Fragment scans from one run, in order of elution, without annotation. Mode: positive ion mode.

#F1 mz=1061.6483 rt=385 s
598.3323   128
597.3344   243
596.3312   770
490.3008   42
489.2978   197
488.2992   999
487.3400   43
486.3364   313
485.3343   973

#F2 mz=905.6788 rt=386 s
597.3345   67
596.3289   160
333.3348   220
332.3306   999
240.2643   41

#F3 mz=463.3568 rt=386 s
463.3522   999
286.1644   543
284.2059   215
283.2026   686
268.1496   364
265.1915   550
240.1595   182
237.1964   301
168.1378   321
140.1429   204

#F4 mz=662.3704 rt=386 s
662.3673   238
659.4497   203
641.4334   177
597.3378   264
596.3278   704
420.2406   136
419.2389   422
258.1476   187
245.1340   270
244.1317   999

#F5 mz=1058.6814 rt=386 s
598.3447   63
597.3318   175
596.3297   999
489.3015   186
488.2974   753
487.3416   48
486.3388   352
485.3333   813

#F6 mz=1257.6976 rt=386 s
770.3511   81
687.3516   135
686.3473   252
685.3452   271
684.9648   97
684.3441   999
680.4277   101
597.3387   176
577.7553   84
535.3083   89

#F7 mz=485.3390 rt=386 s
485.3355   999
391.2481   35
389.2843   56
388.2820   121
370.2707   18
305.1824   74
287.1733   28
286.1617   17
208.1332   26
208.0990   12

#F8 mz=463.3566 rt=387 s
463.3524   974
286.1650   449
284.2007   196
283.2014   999
268.1517   464
266.1931   406
265.1921   717
237.1935   406
168.1377   772
116.0703   219

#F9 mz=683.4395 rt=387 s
683.4306   999
681.4414   65
680.4335   163
642.2886   44
584.2866   44
581.3826   47
555.2648   45
355.1623   49
294.1266   57
252.1260   50

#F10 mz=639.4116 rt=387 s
639.4069   999
636.3102   40
596.3258   77
553.3036   47
506.0372   41
486.3185   38
463.3601   37
281.1548   39
196.1313   39
133.0660   48

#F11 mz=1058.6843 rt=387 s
598.3348   58
597.3304   174
596.3287   652
490.2987   42
489.3020   89
488.2977   483
486.3371   290
485.3364   999

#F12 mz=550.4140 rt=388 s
550.4090   696
548.3034   116
485.3328   200
393.2081   123
392.7129   95
324.1111   154
288.1506   88
237.1537   170
236.1491   999
196.1117   84

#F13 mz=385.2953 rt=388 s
385.2935   999
379.2254   67
347.2373   80
303.2356   67
274.1092   64
218.1575   71
196.1006   64
192.1159   70
149.0485   68
123.1227   65

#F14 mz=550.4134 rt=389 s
550.4077   999
502.3052   176
485.3313   349
398.0930   136
392.7189   221
255.8010   140
236.1481   833
234.1559   142
199.0912   150
162.1136   166

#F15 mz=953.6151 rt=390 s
596.3277   75
490.3015   60
489.3008   407
488.2992   999
487.3428   90
486.3372   349
485.3353   802
305.1828   40

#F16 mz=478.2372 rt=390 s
478.2322   999
476.3103   105
475.8056   155
423.7415   94
420.1193   87
332.7057   92
258.1460   101
250.1753   199
189.1124   91
183.1105   87

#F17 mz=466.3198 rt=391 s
466.3154   848
464.3563   322
463.3495   472
286.1644   999
283.2009   539
268.1536   887
265.1924   346
240.1587   257
168.1389   271
116.0699   321

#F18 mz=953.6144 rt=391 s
596.3327   69
489.2999   322
488.2987   999
486.3371   245
485.3343   625

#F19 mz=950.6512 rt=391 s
489.2986   218
488.2974   999
487.3403   60
486.3383   312
485.3340   914

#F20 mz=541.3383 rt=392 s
541.3308   999
539.8074   113
491.2639   113
480.4937   131
402.2176   113
397.2132   113
310.3082   117
310.0909   115
307.1155   124
198.1375   111

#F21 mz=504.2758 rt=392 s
504.2740   999
502.3080   278
501.7700   112
501.3064   277
488.2930   305
427.2433   180
287.1714   103
244.1306   158
237.0397   102
236.1472   102

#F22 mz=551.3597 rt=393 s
551.3546   999
549.2992   49
549.2474   25
538.1948   26
485.3333   64
449.2239   26
420.2437   25
392.7123   68
259.1039   29
244.1362   38

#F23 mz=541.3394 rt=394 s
541.3328   999
539.8167   78
531.2499   48
497.5125   55
446.2213   50
407.7328   53
399.7267   57
392.7145   55
369.2875   59
201.0618   50

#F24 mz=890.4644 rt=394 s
890.4587   999
597.3333   281
596.3315   613
496.2527   394
488.2945   319
469.2589   264
468.2483   685
453.2413   224
395.2198   427
267.1491   507

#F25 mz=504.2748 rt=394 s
504.2676   999
501.3180   202
495.7782   163
488.2954   195
438.9483   170
304.1787   165
269.0777   146
196.0892   153
166.0268   148
144.1016   143

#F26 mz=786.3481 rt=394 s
786.3410   999
784.4103   215
699.2689   257
670.3486   193
562.2994   380
551.2050   326
533.2013   230
489.2955   274
488.2927   526
424.1512   234

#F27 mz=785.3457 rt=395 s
785.3367   999
782.5276   118
781.5253   148
699.2621   190
574.2871   174
562.3062   148
551.2191   149
488.3050   133
387.1535   105
373.2030   96

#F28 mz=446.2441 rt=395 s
446.2428   999
444.3386   404
443.3327   216
431.7353   336
425.6898   113
398.7327   111
395.2153   228
364.7026   115
261.0514   110
247.1240   110

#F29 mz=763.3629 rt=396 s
763.3564   999
654.3802   955
654.3218   575
636.3991   690
522.3354   592
394.2149   530
336.7038   530
269.0906   583
223.0928   902
133.1027   521

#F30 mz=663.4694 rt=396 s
661.4739   253
597.3352   400
596.3264   554
406.2072   237
403.2203   234
383.2153   328
254.9868   234
245.1331   271
244.1337   999
196.0197   320

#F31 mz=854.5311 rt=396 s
854.5244   999
741.4584   139
740.4537   171
710.4755   57
709.4672   161
708.4633   244
626.3804   61
594.3967   113
455.2964   57
422.2170   72

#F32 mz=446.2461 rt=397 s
446.2419   999
444.3397   89
443.3322   172
437.1659   41
432.7279   40
395.2156   77
386.3201   41
279.1208   39
177.0204   40
160.1130   40

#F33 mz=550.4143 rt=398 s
550.4080   999
548.3086   440
532.4029   114
425.1876   206
395.2159   107
393.2098   192
392.7053   161
236.1473   500
218.0795   262
135.0826   116

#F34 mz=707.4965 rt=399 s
707.4900   999
705.4301   88
703.8461   107
639.3197   97
581.0571   84
576.2121   84
393.1571   84
222.1324   87
173.1230   91
168.0515   100

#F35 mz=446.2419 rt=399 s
446.2421   999
444.3412   244
443.3344   626
432.2357   302
431.7322   434
422.7317   164
396.2182   145
395.2191   320
295.1460   135
267.1534   136

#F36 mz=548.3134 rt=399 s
548.3071   999
546.2859   148
425.1932   441
410.1627   237
393.2111   121
259.1046   237
236.1466   340
219.0833   123
218.0778   806
162.0521   148

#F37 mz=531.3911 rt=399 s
531.3856   999
498.3125   39
411.1769   112
396.1516   60
373.1610   39
339.2947   54
339.2104   41
288.1068   47
218.0458   64
204.0628   268

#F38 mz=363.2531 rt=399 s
363.2497   999
361.2339   76
295.8868   77
280.1493   81
226.9488   125
197.0494   78
193.0841   75
171.1124   75
163.1062   78
153.1070   78

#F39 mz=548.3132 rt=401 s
548.3107   999
426.1910   101
425.1930   229
411.1700   132
392.7121   119
316.1275   88
303.1295   102
302.1263   94
259.1040   100
218.0810   362

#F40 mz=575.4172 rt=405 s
575.4130   999
448.2944   35
447.2828   68
362.2008   39
347.2320   48
331.2172   80
214.1437   89
196.1307   83
187.1505   37
186.1454   113

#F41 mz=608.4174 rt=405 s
608.4103   999
606.4247   141
605.4230   552
603.2025   79
468.1961   79
350.1842   95
315.1900   82
266.1345   137
210.1652   96
176.0667   138

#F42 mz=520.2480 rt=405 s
520.2420   999
517.2372   89
464.7443   82
428.6843   74
389.1521   102
284.1003   71
273.2264   74
210.1508   79
204.0957   78
183.1146   71

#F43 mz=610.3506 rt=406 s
608.4119   999
559.2765   171
383.1923   510
381.3135   142
377.2024   417
264.1440   138
210.1528   189
156.8107   140
142.0400   138
109.0612   140

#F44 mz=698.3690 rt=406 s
698.3625   999
657.3233   72
656.3061   79
628.7342   70
612.3276   104
597.3267   72
366.1844   95
365.1645   75
259.1190   69
225.1381   69

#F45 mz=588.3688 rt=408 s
588.3625   999
560.3603   99
461.3054   95
376.2037   163
345.2379   94
234.1490   178
228.1590   215
210.1477   166
200.1647   96
132.1001   118

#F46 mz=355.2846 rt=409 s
355.2816   999
353.2632   35
347.7056   65
347.2048   98
346.7042   301
296.6777   31
260.1573   38
228.0573   32
172.0262   37
154.0145   33

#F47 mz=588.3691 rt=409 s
588.3658   999
461.3000   82
376.2092   109
345.2417   84
234.1543   69
229.1610   66
228.1601   368
211.1529   66
210.1490   202
200.1656   106

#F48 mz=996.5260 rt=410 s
996.5166   468
753.3891   104
610.3464   185
396.2206   83
395.2171   110
361.2269   104
359.1850   79
248.1674   84
245.1353   218
244.1328   999

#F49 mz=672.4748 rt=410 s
672.4680   999
656.4627   57
655.4594   158
654.4571   484
637.4504   108
636.4454   268
618.4326   79
331.1931   49
330.1901   312
233.2262   48

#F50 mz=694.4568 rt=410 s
694.4507   999
596.3980   19
595.3998   127
594.3973   336
481.3329   24
480.3298   104
462.3192   19
408.1982   55
309.1485   28
308.1470   61

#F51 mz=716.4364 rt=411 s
716.4316   999
714.4448   125
617.3795   241
616.3785   576
504.3105   103
503.3127   408
502.3112   891
355.2734   139
216.0583   187
160.0357   108

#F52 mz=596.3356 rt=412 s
596.3295   999
575.2274   101
484.2429   100
476.2689   220
475.3247   92
401.2019   169
383.1894   101
363.1856   489
196.1344   147
173.1096   172

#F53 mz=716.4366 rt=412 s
716.4323   853
617.3845   188
616.3809   360
504.3254   75
503.3167   392
502.3124   999
501.3199   72
497.2906   85
355.2910   100
160.0337   101

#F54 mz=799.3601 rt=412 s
799.3558   999
797.4955   119
781.3508   90
735.4835   91
714.2795   91
713.2907   116
619.2571   83
589.3083   78
565.2289   93
496.2902   84

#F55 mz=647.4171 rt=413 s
647.4142   999
645.2505   135
588.3618   157
532.2091   139
459.1578   128
422.2719   135
359.2148   173
311.2519   218
270.3163   285
147.1157   130

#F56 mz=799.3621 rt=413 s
799.3553   999
797.5030   70
796.5110   55
768.3375   55
767.3406   41
729.2809   42
714.2915   49
713.2803   134
565.2266   103
502.3141   41

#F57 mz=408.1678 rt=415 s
408.1633   999
405.7556   53
400.2204   56
389.1729   52
358.0833   52
334.1412   60
334.0909   73
330.2489   53
176.0471   51
174.0721   54

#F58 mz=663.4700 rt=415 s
663.4617   999
661.3799   125
629.3934   99
499.7169   95
481.3509   100
419.2223   99
361.2275   125
343.2137   123
244.1389   111
199.1053   99

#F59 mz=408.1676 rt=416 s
408.1638   999
370.1095   45
358.0833   28
353.1029   39
302.1324   38
295.0400   28
211.0867   40
188.0601   36
139.0083   27
91.0560   28

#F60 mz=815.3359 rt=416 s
815.3269   999
730.2550   97
703.7710   118
547.2383   105
438.1814   233
408.6617   157
408.1673   141
275.1314   97
180.1774   103
149.0533   98

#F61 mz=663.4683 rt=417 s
663.4636   999
504.3474   123
495.9156   146
387.2513   164
337.1676   117
296.1685   119
244.1218   112
213.1622   125
160.9424   117
156.9877   127

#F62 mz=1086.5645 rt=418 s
1086.5536   999
907.3806   112
799.3474   141
605.3214   110
569.2044   169
568.2065   394
505.2269   176
504.2129   162
374.2484   399
295.1523   103

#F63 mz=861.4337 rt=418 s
861.4229   999
638.3014   106
624.2768   151
606.1680   103
529.2608   119
521.1422   108
476.1454   103
396.1255   112
355.1749   106
188.1421   103

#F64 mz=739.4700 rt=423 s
739.4604   999
722.4944   120
613.3622   153
612.3614   342
562.4535   100
561.4450   148
469.2821   96
285.0807   92
244.1291   102
127.0356   96

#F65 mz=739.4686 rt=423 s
739.4617   999
737.4225   59
737.3354   59
735.4942   60
613.3596   110
612.3581   388
557.4283   63
410.2001   93
351.2503   58
288.1574   88

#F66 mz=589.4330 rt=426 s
589.4294   999
587.3920   134
473.2401   119
408.6635   136
373.6953   125
361.2654   119
277.1556   123
240.1510   146
211.2083   117
164.0555   132

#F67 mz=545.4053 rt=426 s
545.4019   999
523.5804   124
503.3363   132
443.9876   114
422.1821   138
387.2476   112
350.1956   168
321.1830   120
276.9356   118
253.1418   270

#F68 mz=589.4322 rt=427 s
589.4286   999
587.3728   143
586.9147   108
553.2263   112
546.0312   112
426.2322   120
357.3106   169
340.1713   108
304.2032   136
141.0527   115

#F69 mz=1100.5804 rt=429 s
1100.5676   999
788.4048   137
709.3378   157
605.2358   90
526.2066   87
518.2302   153
397.1708   94
375.2451   87
374.2391   104
251.1241   84

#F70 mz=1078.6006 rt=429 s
1063.5662   353
1062.5612   385
1061.5640   392
949.4668   292
688.3419   318
659.3451   266
262.1399   251
244.1324   999
196.1333   582
164.1082   407

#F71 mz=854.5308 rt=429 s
854.5239   999
737.4711   53
708.4567   96
571.2626   53
548.0931   55
439.2152   65
437.3194   56
405.1968   61
359.2180   104
187.1087   53

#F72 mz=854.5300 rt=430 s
854.5259   999
851.5450   110
480.0488   175
413.2735   102
366.1870   129
359.2216   149
356.2990   91
313.2720   103
270.1461   113
203.1046   100

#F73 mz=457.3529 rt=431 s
457.3466   999
361.2258   382
320.2134   170
315.2396   116
287.2086   189
265.0735   118
228.0863   134
186.1299   114
181.1184   390
171.1174   126

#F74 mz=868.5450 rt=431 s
868.5406   999
768.4889   132
724.4889   89
723.4860   197
722.4783   355
380.1985   96
377.2617   85
369.2404   98
283.1450   125
176.0700   115

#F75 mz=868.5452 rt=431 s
868.5395   999
769.4891   88
768.4868   100
723.4875   160
722.4814   229
622.4255   58
425.7227   48
373.2305   104
369.2364   56
283.1496   79

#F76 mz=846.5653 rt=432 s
702.5019   165
701.5037   425
700.4968   999
682.4809   130
664.4744   141
555.2598   137
546.4064   120
386.3417   134
358.2179   145
330.1880   270

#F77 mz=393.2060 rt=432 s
393.2019   999
364.1727   163
363.6905   153
334.1619   121
311.1960   89
309.1139   86
304.2148   100
188.1721   86
186.1300   95
107.0483   89

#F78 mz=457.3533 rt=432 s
457.3482   999
428.7464   88
361.2282   113
359.2519   88
295.1494   95
261.1801   133
209.1193   96
200.0782   96
151.1112   93
132.1011   98

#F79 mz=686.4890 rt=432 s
686.4837   999
669.4720   407
668.4722   657
651.4559   184
650.4651   770
389.2162   151
368.6951   149
344.2062   454
234.2272   197
233.2266   141

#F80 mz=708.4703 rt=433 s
708.4643   999
595.3954   181
594.3935   528
462.3192   40
423.2109   39
413.2573   44
387.2474   43
308.1437   74
201.1635   37
194.0872   58

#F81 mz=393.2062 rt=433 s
393.2029   999
391.2015   83
377.3238   106
361.2313   69
347.1889   69
195.1245   69
164.0497   89
153.1068   143
147.1157   77
111.9317   73

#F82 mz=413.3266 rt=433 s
413.3245   999
411.3030   80
356.6987   71
349.1423   63
214.9181   63
187.1327   61
153.1068   63
140.9226   65
138.0385   67
133.1003   62

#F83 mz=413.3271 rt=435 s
413.3221   999
345.7293   49
326.1313   60
309.1699   52
279.1572   51
245.1113   68
239.0573   52
153.1167   60
152.9542   54
152.0742   51

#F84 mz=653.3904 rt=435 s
653.3911   999
651.3466   116
553.1513   120
525.2531   116
469.2761   204
425.1792   177
339.1624   114
263.1264   162
227.0985   112
121.0970   118

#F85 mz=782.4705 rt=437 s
782.4637   999
780.5107   34
780.4453   32
650.4099   35
624.2905   38
458.2752   31
407.2024   34
304.2515   35
302.0891   31
285.2218   32

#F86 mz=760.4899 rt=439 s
630.4438   95
629.4446   313
628.4399   999
611.4282   114
610.4297   178
592.4188   117
358.2210   238
322.2748   76
304.2606   110
217.1947   87

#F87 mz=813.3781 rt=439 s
813.3712   999
811.4636   104
765.4260   112
727.2990   91
481.2487   89
444.0629   98
429.2821   89
367.1945   166
356.9204   83
226.9545   160

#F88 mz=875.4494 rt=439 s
875.4417   999
872.0175   91
834.8945   88
645.8117   108
638.3006   186
549.4733   90
543.2671   85
532.4157   85
499.2187   133
203.9934   90

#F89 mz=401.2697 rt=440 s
401.2659   999
399.7193   200
399.3100   319
398.7559   33
395.2137   34
381.2083   31
333.7012   60
311.2376   35
291.1889   33
215.1516   31

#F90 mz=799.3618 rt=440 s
799.3571   402
797.4752   346
796.4775   999
795.5037   161
683.4181   325
682.4122   212
652.4293   142
568.3422   264
558.7639   127
188.1393   120

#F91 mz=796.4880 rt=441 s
796.4807   999
793.4495   130
793.0726   104
683.4170   249
682.4107   441
664.4330   104
550.8132   97
550.3759   182
469.2783   133
313.2797   122

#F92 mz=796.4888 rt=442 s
796.4798   999
794.4577   124
793.4616   226
713.2991   163
713.2660   140
682.4147   289
617.4473   130
609.3091   97
568.3541   201
521.2831   97

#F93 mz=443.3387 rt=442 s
443.3326   999
441.2161   109
417.3053   83
409.6765   83
285.1683   87
270.2019   92
255.1490   82
201.0224   86
197.1136   83
161.1294   87

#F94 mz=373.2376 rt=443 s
373.2354   999
371.3052   77
371.1656   62
370.2972   101
331.1917   46
328.1925   62
327.1845   95
304.1199   44
273.1971   47
169.0974   44

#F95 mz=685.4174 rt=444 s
685.4149   999
523.3681   64
507.3655   74
498.3030   69
497.3054   218
429.1739   90
385.2332   125
313.2719   70
261.1801   62
233.2341   66

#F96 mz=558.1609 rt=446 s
558.1555   999
488.2161   138
461.2042   158
361.1126   74
334.1102   90
313.2776   63
313.1573   73
288.9197   62
186.0965   89
140.0528   66

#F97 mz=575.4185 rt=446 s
575.4101   999
573.3552   109
561.3114   88
493.2108   101
407.7084   85
386.2177   94
346.8919   85
319.2297   85
313.2283   85
217.9895   106

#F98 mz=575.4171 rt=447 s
575.4105   999
548.8436   115
472.0629   136
408.0022   113
400.6744   115
369.2416   113
304.0052   125
288.9313   110
158.1019   108
131.0828   108

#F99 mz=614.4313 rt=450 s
614.4260   999
598.4161   58
597.4197   305
596.4135   738
579.4034   79
578.4045   148
344.2077   228
230.1351   78
207.2110   87
179.1775   60

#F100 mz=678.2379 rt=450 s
678.2308   999
609.2996   162
608.2914   430
582.2873   320
581.2826   739
508.2456   192
481.2281   170
367.2237   141
355.1601   242
244.1344   166

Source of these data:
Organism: Cyanobacteria
Acquired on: maXis
Preparation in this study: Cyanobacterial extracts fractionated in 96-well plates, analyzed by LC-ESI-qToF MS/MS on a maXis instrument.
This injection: method: LC-ESI-qToF MS/MS, maXis
Project: Cyanobacteria
